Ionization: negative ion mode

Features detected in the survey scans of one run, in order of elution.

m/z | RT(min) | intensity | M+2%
1425.936 | 16.99 | 1.3e1 | -
844.432 | 17.00 | 2.4e1 | -
778.410 | 17.00 | 2.1e1 | -
143.071 | 17.00 | 1.8e1 | -
736.406 | 17.00 | 1.6e1 | -
1511.925 | 17.00 | 1.5e1 | -
767.408 | 17.00 | 1.2e1 | -
777.380 | 17.01 | 3.7e1 | -
756.411 | 17.01 | 2.9e1 | -
675.356 | 17.01 | 2.7e1 | -
915.662 | 17.01 | 2.1e1 | -
571.365 | 17.01 | 1.6e1 | -
741.409 | 17.01 | 1.5e1 | -
828.429 | 17.01 | 1.4e1 | -
933.549 | 17.01 | 4.1e1 | -
711.363 | 17.02 | 1.4e1 | -
669.504 | 17.03 | 2.6e1 | -
114.935 | 17.03 | 1.8e1 | -
178.847 | 17.03 | 1.6e1 | -
887.662 | 17.03 | 8.1e0 | -
242.175 | 17.04 | 3.4e1 | -
132.869 | 17.04 | 2.3e1 | -
956.549 | 17.04 | 2.0e1 | -
712.336 | 17.04 | 1.0e1 | -
876.473 | 17.05 | 3.4e1 | -
120.897 | 17.05 | 1.6e1 | -
118.900 | 17.06 | 3.1e1 | -
1401.929 | 17.06 | 2.1e1 | -
160.843 | 17.06 | 1.6e1 | -
135.896 | 17.06 | 3.5e1 | -
763.569 | 17.06 | 3.3e1 | -
1081.499 | 17.06 | 1.6e1 | -
453.413 | 17.06 | 1.5e1 | -
568.439 | 17.06 | 1.3e1 | -
873.470 | 17.06 | 6.1e0 | -
201.859 | 17.07 | 3.0e1 | -
160.916 | 17.07 | 1.6e1 | -
844.430 | 17.07 | 1.5e1 | -
691.536 | 17.08 | 2.8e1 | -
700.498 | 17.08 | 2.5e1 | -
641.450 | 17.08 | 1.4e1 | -
892.443 | 17.08 | 1.1e1 | -
714.487 | 17.08 | 1.0e1 | -
905.462 | 17.09 | 1.9e1 | -
222.840 | 17.09 | 1.7e1 | -
915.726 | 17.09 | 6.1e0 | -
915.492 | 17.10 | 3.3e1 | -
901.667 | 17.10 | 1.5e1 | -
145.924 | 17.10 | 1.4e1 | -
118.933 | 17.10 | 8.0e0 | -
911.526 | 17.11 | 3.7e1 | -
406.268 | 17.11 | 3.4e1 | -
763.373 | 17.11 | 1.8e1 | -
485.284 | 17.12 | 2.9e1 | -
114.932 | 17.12 | 1.1e1 | -
132.993 | 17.12 | 7.1e0 | -
843.458 | 17.12 | 3.9e1 | -
325.185 | 17.12 | 2.1e1 | -
655.503 | 17.12 | 1.0e1 | -
877.460 | 17.13 | 1.7e1 | -
182.987 | 17.14 | 1.9e1 | -
1121.861 | 17.14 | 6.1e0 | -
184.862 | 17.15 | 2.3e1 | -
438.347 | 17.15 | 1.0e1 | -
585.376 | 17.16 | 2.5e1 | -
649.247 | 17.16 | 2.4e1 | -
763.386 | 17.16 | 2.1e1 | -
865.445 | 17.16 | 1.4e1 | -
523.355 | 17.16 | 1.2e1 | -
916.669 | 17.16 | 9.2e0 | -
571.383 | 17.17 | 2.6e1 | -
671.503 | 17.17 | 1.6e1 | -
125.932 | 17.17 | 1.2e1 | -
395.269 | 17.17 | 1.1e1 | -
120.902 | 17.17 | 8.0e0 | -
483.336 | 17.18 | 2.8e1 | -
150.889 | 17.18 | 1.8e1 | -
132.899 | 17.18 | 1.7e1 | -
216.849 | 17.18 | 1.7e1 | -
102.933 | 17.19 | 1.7e1 | -
915.475 | 17.19 | 1.5e1 | -
201.857 | 17.20 | 3.0e1 | -
700.489 | 17.20 | 2.0e1 | -
152.882 | 17.20 | 5.1e0 | -
764.576 | 17.21 | 4.0e1 | -
806.620 | 17.21 | 3.9e1 | -
132.869 | 17.21 | 1.3e1 | -
1119.841 | 17.21 | 9.1e0 | -
927.205 | 17.21 | 8.1e0 | -
739.505 | 17.21 | 5.3e0 | -
695.561 | 17.22 | 1.6e1 | -
293.178 | 17.22 | 1.5e1 | -
137.892 | 17.22 | 1.3e1 | -
659.473 | 17.22 | 5.1e0 | -
693.495 | 17.23 | 1.3e1 | -
312.838 | 17.23 | 9.1e0 | -
790.219 | 17.23 | 7.1e0 | -
935.574 | 17.24 | 2.4e1 | -
845.445 | 17.24 | 1.9e1 | -
197.857 | 17.24 | 1.4e1 | -
654.483 | 17.24 | 7.1e0 | -
915.676 | 17.25 | 1.7e1 | -
692.557 | 17.26 | 1.4e1 | -
847.615 | 17.26 | 9.1e0 | -
195.809 | 17.26 | 7.1e0 | -
220.825 | 17.27 | 2.3e1 | -
691.529 | 17.28 | 3.1e1 | -
683.493 | 17.28 | 2.9e1 | -
971.565 | 17.28 | 2.1e1 | -
573.197 | 17.28 | 6.6e0 | -
691.539 | 17.28 | 3.6e1 | -
406.264 | 17.28 | 3.4e1 | -
925.234 | 17.28 | 3.0e1 | -
803.401 | 17.28 | 2.3e1 | -
723.560 | 17.28 | 1.7e1 | -
876.444 | 17.28 | 9.1e0 | -
713.189 | 17.29 | 2.0e1 | -
293.184 | 17.29 | 1.2e1 | -
831.458 | 17.29 | 8.2e0 | -
439.368 | 17.29 | 7.2e0 | -
201.857 | 17.30 | 3.8e1 | -
759.591 | 17.30 | 1.6e1 | -
701.507 | 17.30 | 8.1e0 | -
1197.974 | 17.30 | 6.1e0 | -
1119.773 | 17.30 | 6.1e0 | -
483.352 | 17.31 | 9.1e0 | -
142.926 | 17.31 | 4.1e0 | -
125.929 | 17.32 | 1.6e1 | -
637.159 | 17.32 | 1.3e1 | -
747.473 | 17.32 | 6.8e0 | -
683.520 | 17.33 | 3.2e1 | -
312.839 | 17.33 | 1.3e1 | -
219.826 | 17.33 | 1.1e1 | -
1046.575 | 17.33 | 9.1e0 | -
736.563 | 17.33 | 7.1e0 | -
150.888 | 17.34 | 1.3e1 | -
406.273 | 17.34 | 3.7e1 | -
236.818 | 17.34 | 2.7e1 | -
184.860 | 17.34 | 2.3e1 | -
915.685 | 17.34 | 2.0e1 | -
527.444 | 17.34 | 1.6e1 | -
739.335 | 17.34 | 9.1e0 | -
263.167 | 17.35 | 3.2e1 | -
717.563 | 17.35 | 2.5e1 | -
222.841 | 17.35 | 2.0e1 | -
505.197 | 17.35 | 8.1e0 | -
946.482 | 17.35 | 6.1e0 | -
145.920 | 17.36 | 1.1e1 | -
183.852 | 17.36 | 4.1e0 | -
725.549 | 17.37 | 1.1e1 | -
681.521 | 17.38 | 3.4e1 | -
479.337 | 17.38 | 2.5e1 | -
339.194 | 17.38 | 1.8e1 | -
120.897 | 17.38 | 1.7e1 | -
123.907 | 17.38 | 6.0e0 | -
114.933 | 17.39 | 1.4e1 | -
201.854 | 17.39 | 3.4e1 | -
118.900 | 17.39 | 2.6e1 | -
137.895 | 17.39 | 1.2e1 | -
642.506 | 17.39 | 7.9e0 | -
102.935 | 17.40 | 1.7e1 | -
132.899 | 17.40 | 1.6e1 | -
755.519 | 17.40 | 1.0e1 | -
764.570 | 17.41 | 3.6e1 | -
150.890 | 17.41 | 1.2e1 | -
232.819 | 17.41 | 1.1e1 | -
785.482 | 17.42 | 2.7e1 | -
132.867 | 17.42 | 1.3e1 | -
486.287 | 17.42 | 1.1e1 | -
679.398 | 17.43 | 3.3e1 | -
135.892 | 17.43 | 3.2e1 | -
759.606 | 17.43 | 1.5e1 | -
178.847 | 17.43 | 1.0e1 | -
1353.007 | 17.43 | 7.1e0 | -
482.334 | 17.44 | 1.9e1 | -
789.234 | 17.44 | 1.1e1 | -
654.484 | 17.44 | 1.1e1 | -
132.989 | 17.44 | 7.1e0 | -
765.593 | 17.45 | 2.4e1 | -
691.535 | 17.45 | 3.1e1 | -
668.524 | 17.45 | 1.8e1 | -
325.182 | 17.45 | 1.7e1 | -
718.564 | 17.47 | 2.0e1 | -
681.384 | 17.48 | 3.7e1 | -
160.916 | 17.48 | 9.1e0 | -
601.338 | 17.49 | 2.7e1 | -
722.438 | 17.49 | 2.0e1 | -
763.354 | 17.49 | 1.6e1 | -
846.446 | 17.49 | 1.2e1 | -
704.389 | 17.49 | 1.1e1 | -
786.463 | 17.49 | 1.1e1 | -
737.385 | 17.50 | 1.5e1 | -
803.413 | 17.50 | 1.3e1 | -
699.493 | 17.50 | 2.7e1 | -
887.663 | 17.50 | 2.2e1 | -
137.889 | 17.50 | 1.2e1 | -
915.665 | 17.51 | 3.3e1 | -
714.192 | 17.51 | 1.5e1 | -
118.902 | 17.51 | 1.4e1 | -
695.536 | 17.52 | 3.5e1 | -
184.868 | 17.52 | 2.0e1 | -
139.944 | 17.52 | 1.0e1 | -
395.256 | 17.52 | 7.1e0 | -
182.988 | 17.53 | 2.0e1 | -
926.215 | 17.53 | 1.6e1 | -
293.179 | 17.54 | 1.4e1 | -
197.857 | 17.54 | 1.0e1 | -
218.826 | 17.55 | 3.1e1 | -
452.339 | 17.55 | 2.2e1 | -
102.931 | 17.55 | 1.2e1 | -
135.899 | 17.56 | 3.3e1 | -
885.670 | 17.56 | 2.2e1 | -
137.896 | 17.56 | 1.5e1 | -
263.168 | 17.56 | 2.8e1 | -
572.424 | 17.56 | 2.0e1 | -
397.338 | 17.56 | 1.5e1 | -
1029.619 | 17.56 | 1.2e1 | -
765.581 | 17.57 | 2.4e1 | -
789.201 | 17.57 | 1.1e1 | -
183.856 | 17.57 | 6.8e0 | -
789.589 | 17.57 | 5.1e0 | -
118.924 | 17.58 | 1.3e1 | -
168.986 | 17.59 | 1.0e1 | -
485.277 | 17.60 | 3.7e1 | -
221.804 | 17.60 | 2.9e1 | -
225.800 | 17.60 | 2.5e1 | -
213.821 | 17.60 | 1.6e1 | -
127.898 | 17.61 | 1.7e1 | -
667.515 | 17.61 | 1.3e1 | -
368.970 | 17.61 | 9.1e0 | -
683.498 | 17.61 | 3.3e1 | -
339.199 | 17.62 | 1.5e1 | -
981.569 | 17.63 | 2.9e1 | -
139.946 | 17.64 | 1.1e1 | -
983.566 | 17.65 | 9.1e0 | -
138.022 | 17.65 | 7.1e0 | -
466.343 | 17.66 | 2.8e1 | -
947.175 | 17.66 | 7.2e0 | -
915.657 | 17.66 | 2.4e1 | -
136.859 | 17.66 | 2.2e1 | -
731.542 | 17.67 | 3.6e1 | -
692.549 | 17.67 | 2.2e1 | -
820.545 | 17.67 | 1.1e1 | -
886.643 | 17.67 | 9.1e0 | -
485.285 | 17.68 | 3.6e1 | -
806.625 | 17.69 | 3.1e1 | -
711.538 | 17.69 | 2.2e1 | -
201.858 | 17.69 | 1.8e1 | -
437.346 | 17.69 | 1.8e1 | -
452.324 | 17.69 | 1.6e1 | -
720.474 | 17.70 | 3.8e1 | -
118.900 | 17.70 | 1.8e1 | -
203.867 | 17.70 | 9.1e0 | -
787.465 | 17.72 | 1.7e1 | -
479.349 | 17.72 | 1.6e1 | -
102.957 | 17.72 | 1.4e1 | -
765.594 | 17.72 | 2.6e1 | -
709.553 | 17.72 | 1.9e1 | -
452.333 | 17.72 | 1.7e1 | -
368.977 | 17.72 | 1.3e1 | -
184.862 | 17.72 | 1.2e1 | -
759.608 | 17.73 | 1.9e1 | -
781.609 | 17.73 | 7.9e0 | -
263.169 | 17.74 | 2.7e1 | -
572.427 | 17.74 | 2.0e1 | -
125.931 | 17.74 | 1.9e1 | -
981.582 | 17.75 | 2.5e1 | -
692.528 | 17.75 | 2.0e1 | -
713.172 | 17.75 | 1.9e1 | -
1015.619 | 17.75 | 1.0e1 | -
681.505 | 17.76 | 2.0e1 | -
406.267 | 17.77 | 3.0e1 | -
925.226 | 17.77 | 2.3e1 | -
238.833 | 17.78 | 1.1e1 | -
162.933 | 17.84 | 3.8e1 | -
118.899 | 17.87 | 2.3e1 | -
157.865 | 17.89 | 3.4e1 | -
519.651 | 17.89 | 2.5e1 | -
122.894 | 17.90 | 3.8e1 | -
644.590 | 17.90 | 3.0e1 | -
209.826 | 17.90 | 2.4e1 | -
400.730 | 17.90 | 2.0e1 | -
630.586 | 17.90 | 2.0e1 | -
425.682 | 17.90 | 1.3e1 | -
527.682 | 17.91 | 3.3e1 | -
181.841 | 17.91 | 2.5e1 | -
404.718 | 17.91 | 2.1e1 | -
205.841 | 17.91 | 1.8e1 | -
628.609 | 17.93 | 3.7e1 | -
459.759 | 17.93 | 2.7e1 | -
696.567 | 17.93 | 2.3e1 | -
780.514 | 17.93 | 1.8e1 | -
681.624 | 17.94 | 2.4e1 | -
138.905 | 17.94 | 2.3e1 | -
445.747 | 17.94 | 2.0e1 | -
629.627 | 17.94 | 1.8e1 | -
773.569 | 17.94 | 1.5e1 | -
136.871 | 17.94 | 4.2e1 | -
609.620 | 17.94 | 2.1e1 | -
742.558 | 17.94 | 1.9e1 | -
755.575 | 17.95 | 2.8e1 | -
646.626 | 17.95 | 2.8e1 | -
691.616 | 17.95 | 2.5e1 | -
157.931 | 17.95 | 1.4e1 | -
531.690 | 17.96 | 4.1e1 | -
661.623 | 17.96 | 3.3e1 | -
706.619 | 17.96 | 2.9e1 | -
693.582 | 17.96 | 2.6e1 | -
117.931 | 17.96 | 2.6e1 | -
554.708 | 17.96 | 2.2e1 | -
408.780 | 17.97 | 3.8e1 | -
726.581 | 17.97 | 3.1e1 | -
335.794 | 17.97 | 1.9e1 | -
470.691 | 17.97 | 1.8e1 | -
803.518 | 17.97 | 1.1e1 | -
776.561 | 17.98 | 1.6e1 | -
331.803 | 17.98 | 1.6e1 | -
100.954 | 17.98 | 1.4e1 | -
566.717 | 17.99 | 3.3e1 | -
135.904 | 17.99 | 3.2e1 | -
129.881 | 17.99 | 2.8e1 | -
190.878 | 17.99 | 2.7e1 | -
230.871 | 17.99 | 2.5e1 | -
375.791 | 17.99 | 2.4e1 | -
328.816 | 17.99 | 2.4e1 | -
599.720 | 17.99 | 2.2e1 | -
755.562 | 17.99 | 2.1e1 | -
753.577 | 17.99 | 1.7e1 | -
699.553 | 17.99 | 1.5e1 | -
346.789 | 17.99 | 1.8e1 | -
418.791 | 17.99 | 1.7e1 | -
387.780 | 17.99 | 1.6e1 | -
687.639 | 18.00 | 3.4e1 | -
103.921 | 18.00 | 3.0e1 | -
574.685 | 18.00 | 2.5e1 | -
342.815 | 18.00 | 2.4e1 | -
771.567 | 18.00 | 2.3e1 | -
398.764 | 18.00 | 2.1e1 | -
128.881 | 18.00 | 2.0e1 | -
767.560 | 18.00 | 1.5e1 | -
188.938 | 18.00 | 1.2e1 | -
379.790 | 18.01 | 3.9e1 | -
759.562 | 18.01 | 3.2e1 | -
498.723 | 18.01 | 2.8e1 | -
435.712 | 18.02 | 2.6e1 | -
274.855 | 18.02 | 1.5e1 | -
857.501 | 18.02 | 1.2e1 | -
788.574 | 18.03 | 2.9e1 | -
500.724 | 18.03 | 2.3e1 | -
105.934 | 18.03 | 1.0e1 | -
538.699 | 18.04 | 2.1e1 | -
571.707 | 18.04 | 1.9e1 | -
817.547 | 18.04 | 1.6e1 | -
755.582 | 18.05 | 2.4e1 | -
101.940 | 18.05 | 1.7e1 | -
695.622 | 18.05 | 1.6e1 | -
380.785 | 18.05 | 1.5e1 | -
490.727 | 18.05 | 1.1e1 | -
572.690 | 18.05 | 2.8e1 | -
650.636 | 18.05 | 2.6e1 | -
172.865 | 18.05 | 1.7e1 | -
628.687 | 18.05 | 1.4e1 | -
672.637 | 18.05 | 1.2e1 | -
103.955 | 18.05 | 5.8e0 | -
687.625 | 18.06 | 3.5e1 | -
377.791 | 18.06 | 2.0e1 | -
182.899 | 18.06 | 1.6e1 | -
715.623 | 18.06 | 1.5e1 | -
639.627 | 18.06 | 1.4e1 | -
756.597 | 18.06 | 1.2e1 | -
100.948 | 18.07 | 2.0e1 | -
689.630 | 18.07 | 1.5e1 | -
741.557 | 18.07 | 1.4e1 | -
775.558 | 18.07 | 1.4e1 | -
512.724 | 18.07 | 1.3e1 | -
191.933 | 18.07 | 1.3e1 | -
144.947 | 18.07 | 1.2e1 | -
456.751 | 18.07 | 9.3e0 | -
566.718 | 18.08 | 2.0e1 | -
496.706 | 18.09 | 2.8e1 | -
638.646 | 18.09 | 2.4e1 | -
136.908 | 18.09 | 2.4e1 | -
290.795 | 18.09 | 2.1e1 | -
753.582 | 18.09 | 1.2e1 | -
771.576 | 18.09 | 1.2e1 | -
693.588 | 18.09 | 1.0e1 | -
893.475 | 18.09 | 9.1e0 | -
683.638 | 18.10 | 1.9e1 | -
347.804 | 18.10 | 1.7e1 | -
332.795 | 18.10 | 1.6e1 | -
130.889 | 18.10 | 1.5e1 | -
743.564 | 18.10 | 1.3e1 | -
318.801 | 18.10 | 1.2e1 | -
790.525 | 18.10 | 9.1e0 | -
716.629 | 18.10 | 3.0e1 | -
100.929 | 18.10 | 1.4e1 | -
710.583 | 18.10 | 1.2e1 | -
376.792 | 18.10 | 9.1e0 | -
435.721 | 18.11 | 2.5e1 | -
508.720 | 18.11 | 1.5e1 | -
